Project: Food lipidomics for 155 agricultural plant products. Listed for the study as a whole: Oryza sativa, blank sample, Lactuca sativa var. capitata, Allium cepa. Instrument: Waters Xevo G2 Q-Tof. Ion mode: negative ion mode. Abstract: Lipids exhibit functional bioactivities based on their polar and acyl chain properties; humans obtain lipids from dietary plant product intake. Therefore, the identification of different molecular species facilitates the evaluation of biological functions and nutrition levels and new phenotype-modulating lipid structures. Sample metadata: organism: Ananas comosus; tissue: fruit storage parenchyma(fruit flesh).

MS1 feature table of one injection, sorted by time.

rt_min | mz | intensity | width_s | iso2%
0.88 | 121.037 | 2.0e2 | 4 | -
0.89 | 173.009 | 3.7e2 | 3 | -
0.90 | 318.723 | 2.3e2 | 5 | -
0.90 | 342.937 | 2.0e2 | 4 | -
0.90 | 100.936 | 2.0e2 | 9 | -
0.91 | 99.928 | 4.1e2 | 3 | -
0.91 | 223.900 | 3.9e2 | 3 | -
0.91 | 265.150 | 2.9e2 | 4 | -
0.91 | 289.026 | 2.2e2 | 2 | -
0.91 | 227.936 | 4.1e2 | 2 | -
0.91 | 324.711 | 3.2e2 | 4 | -
0.92 | 320.717 | 5.4e2 | 8 | -
0.92 | 177.913 | 4.3e2 | 4 | -
0.92 | 337.060 | 3.9e2 | 4 | -
0.92 | 374.875 | 2.6e2 | 2 | -
0.96 | 144.881 | 3.8e2 | 2 | -
0.96 | 275.018 | 3.6e2 | 4 | -
0.96 | 134.016 | 5.8e2 | 4 | -
0.97 | 222.907 | 6.0e2 | 2 | -
0.98 | 322.718 | 5.3e2 | 7 | -
0.98 | 227.940 | 3.0e2 | 2 | -
0.98 | 259.876 | 2.1e2 | 4 | -
0.99 | 111.010 | 4.6e2 | 6 | -
0.99 | 337.052 | 3.6e2 | 5 | -
1.00 | 289.016 | 3.0e2 | 4 | -
1.00 | 134.035 | 2.3e2 | 2 | -
1.00 | 121.039 | 2.0e2 | 2 | -
1.00 | 173.009 | 4.8e2 | 4 | -
1.00 | 290.993 | 2.6e2 | 3 | -
1.00 | 219.845 | 2.4e2 | 2 | -
1.02 | 134.019 | 5.3e2 | 5 | -
1.03 | 320.718 | 6.6e2 | 3 | -
1.03 | 133.920 | 3.5e2 | 1 | -
1.03 | 144.878 | 2.3e2 | 3 | -
1.04 | 215.937 | 2.5e2 | 3 | -
1.04 | 257.873 | 2.0e2 | 2 | -
1.05 | 135.034 | 3.9e2 | 2 | -
1.05 | 144.883 | 2.4e2 | 1 | -
1.05 | 224.910 | 4.0e2 | 5 | -
1.06 | 173.009 | 2.5e2 | 4 | -
1.06 | 318.714 | 4.2e2 | 2 | -
1.06 | 181.967 | 3.1e2 | 3 | -
1.06 | 219.849 | 3.1e2 | 2 | -
1.07 | 257.882 | 5.3e2 | 1 | -
1.07 | 206.970 | 4.2e2 | 3 | -
1.07 | 179.911 | 3.1e2 | 3 | -
1.07 | 275.022 | 2.3e2 | 2 | -
1.08 | 324.715 | 5.3e2 | 2 | -
1.08 | 337.061 | 3.4e2 | 4 | -
1.09 | 197.807 | 4.2e2 | 2 | -
1.09 | 136.046 | 2.5e2 | 2 | -
1.10 | 259.881 | 3.9e2 | 3 | -
1.11 | 111.010 | 4.9e2 | 3 | -
1.11 | 320.718 | 6.6e2 | 4 | -
1.11 | 174.983 | 3.1e2 | 2 | -
1.12 | 309.171 | 2.6e2 | 4 | -
1.13 | 100.935 | 5.2e2 | 5 | -
1.13 | 134.018 | 3.6e2 | 9 | -
1.13 | 373.870 | 2.0e2 | 2 | -
1.13 | 183.943 | 1.9e2 | 1 | -
1.14 | 191.019 | 6.5e2 | 1 | -
1.14 | 111.010 | 4.0e2 | 2 | -
1.14 | 142.883 | 2.2e2 | 14 | -
1.14 | 158.973 | 2.0e2 | 2 | -
1.15 | 337.052 | 3.8e2 | 5 | -
1.15 | 215.939 | 2.8e2 | 3 | -
1.15 | 221.840 | 2.8e2 | 1 | -
1.16 | 179.909 | 2.2e2 | 2 | -
1.16 | 191.021 | 7.0e2 | 3 | -
1.16 | 144.886 | 2.6e2 | 3 | -
1.17 | 320.952 | 2.7e2 | 5 | -
1.17 | 299.202 | 4.8e2 | 1 | -
1.17 | 107.022 | 3.4e2 | 2 | -
1.18 | 221.843 | 4.6e2 | 2 | -
1.18 | 219.847 | 3.3e2 | 5 | -
1.18 | 134.033 | 2.5e2 | 2 | -
1.18 | 223.900 | 2.5e2 | 4 | -
1.18 | 322.961 | 2.0e2 | 1 | -
1.18 | 197.810 | 3.1e2 | 1 | -
1.18 | 322.717 | 6.9e2 | 5 | -
1.18 | 195.810 | 5.3e2 | 2 | -
1.18 | 106.040 | 2.9e2 | 2 | -
1.18 | 309.169 | 2.7e2 | 2 | -
1.19 | 177.912 | 6.3e2 | 9 | -
1.21 | 111.006 | 3.2e2 | 2 | -
1.21 | 179.911 | 2.0e2 | 2 | -
1.21 | 197.806 | 3.0e2 | 2 | -
1.22 | 225.956 | 6.7e2 | 1 | -
1.22 | 158.975 | 2.3e2 | 5 | -
1.23 | 322.714 | 5.2e2 | 3 | -
1.23 | 257.882 | 4.1e2 | 4 | -
1.23 | 187.947 | 3.1e2 | 2 | -
1.23 | 146.939 | 1.9e2 | 2 | -
1.24 | 130.041 | 3.9e2 | 2 | -
1.24 | 134.865 | 2.0e2 | 3 | -
1.25 | 191.022 | 5.2e2 | 3 | -
1.25 | 299.200 | 2.3e2 | 2 | -
1.25 | 222.913 | 3.6e2 | 4 | -
1.25 | 257.880 | 2.6e2 | 2 | -
1.26 | 136.051 | 2.3e2 | 4 | -
1.26 | 320.718 | 5.5e2 | 3 | -
1.26 | 181.967 | 2.6e2 | 3 | -
1.26 | 135.019 | 2.4e2 | 1 | -
1.26 | 320.952 | 2.0e2 | 3 | -
1.26 | 107.027 | 1.9e2 | 2 | -
1.27 | 158.981 | 3.2e2 | 2 | -
1.29 | 312.173 | 3.9e2 | 2 | -
1.29 | 173.008 | 2.4e2 | 3 | -
1.29 | 199.804 | 2.2e2 | 3 | -
1.29 | 224.903 | 2.1e2 | 3 | -
1.29 | 137.008 | 2.4e2 | 2 | -
1.30 | 109.040 | 6.9e2 | 3 | -
1.30 | 322.713 | 6.0e2 | 3 | -
1.30 | 320.716 | 5.9e2 | 3 | -
1.30 | 144.881 | 3.4e2 | 6 | -
1.30 | 171.947 | 2.2e2 | 3 | -
1.31 | 111.008 | 4.0e2 | 4 | -
1.31 | 222.910 | 3.7e2 | 2 | -
1.31 | 195.806 | 4.0e2 | 2 | -
1.31 | 257.875 | 4.6e2 | 5 | -
1.31 | 125.875 | 3.1e2 | 2 | -
1.32 | 142.885 | 2.6e2 | 3 | -
1.32 | 221.842 | 2.5e2 | 2 | -
1.32 | 342.934 | 2.2e2 | 1 | -
1.33 | 332.946 | 3.0e2 | 2 | -
1.33 | 195.818 | 3.3e2 | 1 | -
1.33 | 182.837 | 2.1e2 | 2 | -
1.33 | 144.922 | 1.9e2 | 5 | -
1.34 | 191.024 | 4.8e2 | 2 | -
1.34 | 222.909 | 5.3e2 | 2 | -
1.34 | 107.027 | 3.1e2 | 1 | -
1.34 | 318.720 | 2.8e2 | 2 | -
1.35 | 289.016 | 6.1e2 | 1 | -
1.35 | 197.805 | 3.1e2 | 3 | -
1.35 | 187.939 | 2.5e2 | 3 | -
1.35 | 173.010 | 2.0e2 | 2 | -
1.35 | 178.915 | 5.1e2 | 2 | -
1.36 | 134.036 | 4.5e2 | 3 | -
1.36 | 221.840 | 2.4e2 | 2 | -
1.37 | 322.718 | 4.5e2 | 2 | -
1.37 | 132.865 | 3.1e2 | 3 | -
1.37 | 179.912 | 3.0e2 | 3 | -
1.37 | 255.820 | 2.7e2 | 1 | -
1.37 | 144.887 | 2.6e2 | 2 | -
1.37 | 320.715 | 4.2e2 | 2 | -
1.38 | 191.018 | 5.2e2 | 2 | -
1.38 | 173.007 | 2.4e2 | 2 | -
1.39 | 221.845 | 4.7e2 | 3 | -
1.39 | 134.015 | 3.2e2 | 1 | -
1.40 | 223.903 | 4.0e2 | 2 | -
1.40 | 100.931 | 3.6e2 | 1 | -
1.40 | 122.040 | 3.4e2 | 2 | -
1.41 | 225.955 | 2.9e2 | 2 | -
1.41 | 160.844 | 2.2e2 | 2 | -
1.41 | 134.038 | 2.8e2 | 3 | -
1.43 | 180.841 | 6.8e2 | 2 | -
1.43 | 299.196 | 4.1e2 | 1 | -
1.44 | 320.713 | 3.3e2 | 2 | -
1.44 | 107.024 | 2.1e2 | 2 | -
1.44 | 183.949 | 2.0e2 | 1 | -
1.45 | 137.012 | 3.0e2 | 2 | -
1.45 | 257.878 | 5.0e2 | 2 | -
1.45 | 293.179 | 4.3e2 | 3 | -
1.46 | 320.719 | 4.5e2 | 4 | -
1.46 | 222.914 | 2.4e2 | 3 | -
1.46 | 134.014 | 3.4e2 | 3 | -
1.46 | 318.717 | 2.4e2 | 3 | -
1.47 | 187.942 | 2.5e2 | 2 | -
1.47 | 148.052 | 2.0e2 | 3 | -
1.48 | 179.912 | 3.9e2 | 2 | -
1.48 | 136.054 | 3.2e2 | 2 | -
1.48 | 257.821 | 2.2e2 | 3 | -
1.49 | 362.287 | 6.4e2 | 3 | -
1.49 | 221.845 | 4.5e2 | 2 | -
1.49 | 158.976 | 3.2e2 | 3 | -
1.49 | 111.009 | 3.4e2 | 2 | -
1.49 | 337.060 | 2.7e2 | 2 | -
1.50 | 252.995 | 3.8e2 | 1 | -
1.50 | 195.813 | 4.1e2 | 2 | -
1.50 | 177.910 | 4.0e2 | 2 | -
1.50 | 299.195 | 4.0e2 | 2 | -
1.51 | 136.052 | 2.8e2 | 2 | -
1.52 | 223.898 | 3.4e2 | 5 | -
1.52 | 191.017 | 6.1e2 | 3 | -
1.52 | 177.915 | 4.4e2 | 3 | -
1.52 | 144.888 | 3.7e2 | 2 | -
1.52 | 144.882 | 3.0e2 | 2 | -
1.52 | 337.056 | 1.9e2 | 2 | -
1.53 | 197.806 | 3.9e2 | 1 | -
1.53 | 224.904 | 3.2e2 | 3 | -
1.54 | 255.819 | 4.4e2 | 2 | -
1.54 | 162.839 | 1.9e2 | 3 | -
1.55 | 332.953 | 5.8e2 | 1 | -
1.55 | 324.711 | 3.3e2 | 2 | -
1.55 | 158.972 | 2.6e2 | 2 | -
1.55 | 106.042 | 2.1e2 | 2 | -
1.55 | 134.018 | 3.3e2 | 3 | -
1.55 | 133.924 | 2.1e2 | 2 | -
1.56 | 99.926 | 2.4e2 | 2 | -
1.58 | 111.008 | 3.1e2 | 2 | -
